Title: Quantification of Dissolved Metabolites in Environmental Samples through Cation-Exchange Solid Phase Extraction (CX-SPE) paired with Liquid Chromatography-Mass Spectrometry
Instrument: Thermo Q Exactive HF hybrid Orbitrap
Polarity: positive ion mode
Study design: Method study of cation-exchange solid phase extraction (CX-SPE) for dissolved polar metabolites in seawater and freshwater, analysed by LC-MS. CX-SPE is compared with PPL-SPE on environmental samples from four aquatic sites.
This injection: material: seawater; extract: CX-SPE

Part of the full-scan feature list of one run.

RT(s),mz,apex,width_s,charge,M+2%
83,680.481,1.4e5,7,1,-
83,663.454,8.9e4,8,1,-
83,532.440,4.8e4,8,-,-
83,540.535,2.7e4,14,-,-
83,372.961,2.6e4,64,-,-
83,702.213,2.5e4,4,-,-
83,560.471,2.0e4,4,-,-
83,207.124,2.0e4,8,-,-
83,308.197,2.0e4,10,-,-
83,440.153,8.5e4,8,1,-
83,536.166,3.7e4,11,-,-
83,554.176,3.2e4,4,-,-
83,179.118,2.3e4,27,-,-
83,277.155,1.8e4,5,-,-
84,370.147,2.3e4,4,-,-
85,356.132,1.1e5,9,1,-
85,413.988,7.6e4,76,-,-
85,308.128,5.9e4,8,-,-
85,342.116,5.7e4,9,-,-
85,141.114,2.1e4,7,-,-
86,305.186,4.5e4,5,-,-
86,343.154,3.0e4,8,-,-
86,161.096,2.3e4,23,-,-
86,82.053,1.9e4,9,-,-
88,316.064,6.9e4,7,-,-
88,326.085,4.6e4,8,-,-
88,385.177,3.5e4,5,-,-
89,341.218,7.3e4,7,-,-
89,267.196,3.3e4,5,-,-
89,356.222,3.3e4,7,-,-
89,350.082,3.2e4,8,-,-
89,382.201,3.0e4,44,-,-
89,374.196,2.9e4,5,-,-
90,233.117,1.3e5,7,-,-
90,292.100,1.2e5,6,-,-
90,227.102,1.1e5,7,-,-
90,328.223,9.4e4,7,-,-
90,314.085,9.0e4,7,-,-
90,384.221,8.2e4,19,-,-
90,305.115,7.7e4,8,-,-
90,342.171,5.6e4,11,-,-
90,271.190,5.6e4,7,-,-
90,356.187,5.6e4,10,-,-
90,342.207,5.4e4,10,-,-
90,316.249,5.3e4,9,-,-
90,273.112,4.3e4,14,-,-
90,372.182,4.2e4,6,-,-
90,344.151,4.0e4,7,-,-
90,310.144,3.9e4,6,-,-
90,253.180,3.9e4,9,-,-
90,279.138,3.8e4,6,-,-
90,303.159,3.5e4,10,-,-
90,315.159,3.2e4,14,-,-
90,331.100,3.2e4,7,-,-
90,330.264,3.1e4,10,-,-
90,343.259,3.0e4,6,-,-
91,281.117,1.1e5,11,-,-
91,326.175,7.4e4,8,-,-
91,422.142,6.6e4,10,-,-
91,300.217,5.8e4,11,-,-
91,297.149,4.9e4,8,-,-
91,287.164,4.6e4,12,-,-
91,295.133,4.5e4,25,-,-
91,344.186,4.2e4,16,-,-
91,380.228,4.2e4,5,-,-
91,329.243,4.2e4,7,-,-
91,358.201,3.8e4,11,-,-
91,331.202,3.7e4,11,-,-
91,318.207,3.5e4,16,-,-
91,358.164,3.2e4,18,-,-
91,362.142,2.9e4,7,-,-
91,388.212,2.8e4,15,-,-
91,326.140,2.8e4,5,-,-
91,347.197,2.8e4,5,-,-
91,336.217,2.8e4,6,-,-
92,327.207,1.2e5,13,1,-
92,302.233,9.1e4,7,-,-
92,277.084,8.3e4,8,-,-
92,312.159,8.1e4,14,-,-
92,263.107,7.4e4,8,-,-
92,315.228,6.0e4,6,-,-
92,275.164,5.4e4,10,-,-
92,346.223,4.2e4,7,-,-
92,235.170,3.9e4,11,-,-
92,279.159,3.8e4,13,-,-
92,297.112,3.7e4,8,-,-
92,322.201,3.6e4,14,-,-
92,397.215,3.5e4,7,-,-
92,193.159,3.3e4,12,-,-
92,360.238,3.3e4,7,-,-
92,259.097,3.0e4,5,-,-
92,364.212,2.9e4,12,-,-
92,315.123,2.7e4,7,-,-
92,361.212,2.5e4,7,-,-
93,219.101,7.8e4,8,-,-
93,269.117,7.2e4,12,-,-
93,273.148,6.6e4,16,-,-
93,239.164,6.5e4,10,-,-
93,257.175,4.6e4,6,-,-
93,259.148,4.5e4,13,-,-
